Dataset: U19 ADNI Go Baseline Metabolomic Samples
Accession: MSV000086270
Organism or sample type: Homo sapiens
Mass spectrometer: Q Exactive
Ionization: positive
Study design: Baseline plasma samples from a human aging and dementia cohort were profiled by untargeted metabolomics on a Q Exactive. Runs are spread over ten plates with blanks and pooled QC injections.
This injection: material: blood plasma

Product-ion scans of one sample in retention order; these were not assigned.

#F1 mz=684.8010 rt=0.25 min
# m/z	Intensity
80.9484	999
82.9454	340
96.9222	370
98.9194	132
135.0032	43
138.9064	49
140.9039	54
150.0141	80
160.0347	64
162.0499	175
164.0296	99
177.0611	50
191.0400	294
196.8651	74
198.0974	63
198.8620	95
203.0525	207
206.8939	50
208.8908	35
212.9995	73
214.0062	63
220.0667	150
234.9810	259
254.8237	68
256.8211	123
258.8177	41
270.9583	122
271.9644	157
272.7951	63
280.2553	36
332.0789	39
344.2183	37
352.8960	44
372.7362	40
503.9420	38
505.6713	37

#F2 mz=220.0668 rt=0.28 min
# m/z	Intensity
62.9824	31
80.9484	64
82.9455	32
83.0221	32
84.0448	38
87.9774	32
90.0553	44
90.9771	114
106.0501	21
120.0033	70
126.0550	25
130.0500	49
134.0191	21
138.0550	23
156.0653	22
159.0504	90
160.0346	44
162.0138	27
162.0500	999
163.0532	50
164.0292	295
177.0609	175
191.0400	22
203.0406	26
203.0525	107
220.0666	161

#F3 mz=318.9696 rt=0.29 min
# m/z	Intensity
80.9484	759
82.9454	253
133.0607	23
135.0029	220
138.9064	175
140.9035	66
174.0137	35
191.0402	170
194.0221	22
203.0525	999
204.0562	43

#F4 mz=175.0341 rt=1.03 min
# m/z	Intensity
51.0808	35
53.9068	39
55.9353	194
62.9824	34
70.0658	53
85.0655	48
88.9690	153
90.9482	83
92.9008	97
97.0081	152
106.9922	429
107.9508	96
115.0758	46
125.0025	600
125.9612	108
126.9557	121
128.9508	999
133.9271	148
134.9619	50
135.9454	347
144.9661	65
146.9612	418
148.0188	69
150.9692	51
151.9376	190
153.9560	181
158.0031	195
158.9615	149
175.0340	361

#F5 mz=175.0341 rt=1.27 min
# m/z	Intensity
52.0452	46
55.9352	173
66.0369	47
70.9585	78
88.9688	264
90.9480	106
92.9007	109
97.0081	160
106.9923	591
107.9507	107
125.0025	631
125.9610	154
126.9555	80
128.9508	999
129.0913	96
133.9269	136
134.0027	75
134.9612	79
135.9452	429
146.0600	107
146.9613	504
151.9374	205
153.9557	227
158.0028	186
158.9612	250
166.0287	53
175.0341	429

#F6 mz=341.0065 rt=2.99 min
# m/z	Intensity
80.9485	173
82.9454	35
83.8903	32
90.9770	166
92.8923	32
99.0161	29
99.8983	28
105.0338	28
125.9358	45
163.0752	65
205.1565	32
217.0598	97
247.7606	31
261.0495	999
262.0530	132
272.1750	36
277.0455	62
312.8271	33
317.3441	31
341.0060	187

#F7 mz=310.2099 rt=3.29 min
# m/z	Intensity
80.9484	34
85.0289	43
106.9508	28
108.0448	31
156.0112	62
156.0766	62
164.9205	45
250.1774	999
251.1807	198

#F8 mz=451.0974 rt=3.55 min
# m/z	Intensity
51.0132	29
59.8934	27
62.9824	146
64.9805	31
77.9967	32
80.9483	90
90.9770	122
90.9858	28
104.9925	231
106.9344	34
111.1271	37
118.9716	999
119.9747	34
120.9872	97
123.9646	35
131.9794	156
147.0029	44
159.0028	70
178.9925	288
188.8422	38
207.8054	35
222.1771	35
275.0648	374
276.0682	85
289.0813	72
378.4601	35

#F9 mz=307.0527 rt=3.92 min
# m/z	Intensity
62.9825	68
80.9484	166
83.9870	64
90.9771	514
124.9896	56
125.0546	63
169.8096	60
170.0805	69
170.0888	63
263.0628	111
307.0525	999

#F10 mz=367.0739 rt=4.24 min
# m/z	Intensity
54.9961	25
88.9993	32
90.9771	82
96.0244	30
112.1060	30
184.0881	68
185.0961	999
186.0995	169
194.8518	35
198.7838	37
201.0914	62
245.0259	42
247.0050	278
259.0405	64
260.9838	89
261.0420	70
265.0149	78
273.0207	140
284.0574	69
291.0321	47
303.0315	38
323.0795	49
337.6698	43
338.3408	35
344.0580	80
349.8835	36

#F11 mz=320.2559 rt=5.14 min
# m/z	Intensity
64.9781	54
80.9484	103
83.0687	34
90.9685	32
90.9771	177
106.9509	69
124.9942	31
136.0855	39
139.8389	33
256.1682	42
271.2870	39
283.7857	35
320.2558	999

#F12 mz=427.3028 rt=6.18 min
# m/z	Intensity
54.9973	17
56.0755	16
80.9483	61
90.9771	127
109.1015	23
129.9445	23
232.9478	24
270.1261	25
427.3025	999

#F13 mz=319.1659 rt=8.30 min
# m/z	Intensity
64.9780	13
73.9264	5
90.9771	89
91.9863	6
106.9508	7
108.0030	6
182.8942	8
184.8888	187
199.9604	5
202.8992	5
213.1132	19
238.1087	7
250.9153	9
251.9130	7
252.8763	26
302.8243	5
319.1660	999

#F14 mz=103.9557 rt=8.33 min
# m/z	Intensity
58.0659	455
59.0611	53
60.0564	95
60.9583	42
62.9297	999
64.9279	79
66.0793	21
86.0605	38
103.9559	32

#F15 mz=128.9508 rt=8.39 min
# m/z	Intensity
77.9993	82
84.0813	37
86.0069	51
87.0045	999
88.9530	24
96.0097	109
111.9685	39
112.9669	39
113.9638	621

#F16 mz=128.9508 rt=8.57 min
# m/z	Intensity
77.9993	97
84.0813	38
86.0069	62
87.0045	999
96.0097	133
111.9686	48
113.9639	666
